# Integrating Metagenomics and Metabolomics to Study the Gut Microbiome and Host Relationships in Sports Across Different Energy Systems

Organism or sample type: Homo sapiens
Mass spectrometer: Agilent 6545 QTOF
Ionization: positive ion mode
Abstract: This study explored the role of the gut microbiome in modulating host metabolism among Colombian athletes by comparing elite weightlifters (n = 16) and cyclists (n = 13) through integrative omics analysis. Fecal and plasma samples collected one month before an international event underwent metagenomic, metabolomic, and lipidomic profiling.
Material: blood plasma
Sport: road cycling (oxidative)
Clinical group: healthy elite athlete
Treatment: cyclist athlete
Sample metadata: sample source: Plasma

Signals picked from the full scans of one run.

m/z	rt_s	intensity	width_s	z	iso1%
653.215	685	1.9e3	6	1	50
781.557	685	1.5e3	11	-	-
424.343	686	2.4e3	6	-	-
327.078	686	2.3e3	4	-	-
372.313	686	2.2e3	3	-	-
437.374	686	1.8e3	4	-	-
506.361	686	1.6e3	4	-	-
555.293	686	1.3e3	6	-	-
568.338	687	3.5e3	4	-	-
592.337	689	2.2e3	4	-	-
474.359	690	1.9e3	3	-	-
344.352	690	1.9e3	4	-	-
209.154	690	1.7e3	6	-	-
87.937	690	1.3e3	19	-	-
357.148	690	1.3e3	8	-	-
121.072	690	1.2e3	9	-	-
179.144	691	2.7e3	3	-	-
344.316	691	2.1e3	4	-	-
605.309	691	1.4e3	6	1	61
119.087	692	2.3e3	12	-	-
346.010	692	1.7e3	12	-	-
133.101	692	1.4e3	11	-	-
118.967	692	1.2e3	9	-	-
339.345	693	1.4e3	12	-	-
102.947	693	1.1e3	12	-	-
211.133	694	4.2e3	5	-	-
77.941	694	2.7e3	16	-	-
476.275	695	5.7e3	4	1	23
436.283	695	3.9e3	5	-	-
282.279	695	3.0e3	6	-	-
806.569	695	2.4e3	7	-	-
95.086	695	1.3e3	8	-	-
338.342	696	3.9e3	17	-	-
149.023	696	3.6e3	14	-	-
121.064	696	2.3e3	111	-	-
106.992	696	1.3e3	29	-	-
222.113	697	1.4e3	14	-	-
249.185	698	7.7e3	4	-	-
949.627	698	3.2e3	3	-	-
193.122	698	1.9e3	5	-	-
521.336	698	1.7e3	10	-	-
402.357	699	7.3e3	11	1	44
596.263	699	6.9e3	8	1	30
552.260	699	4.2e3	8	-	-
312.030	699	3.7e3	4	-	-
567.262	699	3.1e3	7	-	-
550.261	699	2.4e3	7	-	-
460.252	699	1.8e3	11	-	-
614.422	699	1.7e3	5	-	-
1054.124	699	1.3e3	4	-	-
256.026	699	1.2e3	4	-	-
311.033	699	1.1e3	5	-	-
762.980	700	7.3e3	5	2	68
507.325	700	6.8e3	6	2	64
515.313	700	6.8e3	6	2	74
508.322	700	5.6e3	5	2	55
1010.646	700	5.3e3	5	2	104
166.063	700	4.0e3	7	-	-
1091.600	700	3.8e3	5	1	82
352.186	700	2.6e3	6	-	-
897.689	700	2.6e3	5	1	42
1017.131	700	2.0e3	5	-	-
240.100	700	1.9e3	5	-	-
497.009	700	1.8e3	6	-	-
237.993	700	1.7e3	5	-	-
497.051	700	1.4e3	5	-	-
148.533	700	1.3e3	5	-	-
754.991	701	5.3e3	6	2	112
841.343	701	4.9e3	8	1	44
1043.138	701	4.9e3	5	2	130
1045.144	701	4.2e3	5	2	105
450.359	701	4.2e3	5	-	-
1014.157	701	3.5e3	5	1	67
314.029	701	2.9e3	6	-	-
570.356	701	2.8e3	7	-	-
796.973	701	2.2e3	5	2	77
782.958	701	2.0e3	5	2	59
316.025	701	1.7e3	7	-	-
547.804	701	1.6e3	7	-	-
283.264	701	1.3e3	9	-	-
1035.639	702	6.2e3	8	1	51
1063.671	702	5.0e3	4	1	74
1074.596	702	4.8e3	6	1	69
1027.665	702	4.3e3	3	2	110
591.262	702	3.7e3	8	-	-
613.419	702	3.5e3	7	-	-
766.487	702	2.5e3	6	-	-
780.994	702	2.1e3	4	2	62
795.972	702	1.9e3	4	-	-
584.310	702	1.8e3	6	-	-
798.925	702	1.6e3	5	-	-
1055.636	702	1.2e3	5	-	-
1090.599	702	1.1e3	6	-	-
1054.625	702	1.1e3	5	-	-
459.249	703	7.1e3	9	-	-
104.126	703	5.8e3	8	-	-
568.338	703	4.6e3	8	1	32
508.340	703	4.6e3	4	1	30
580.293	703	3.6e3	8	1	37
781.453	703	2.8e3	4	-	-
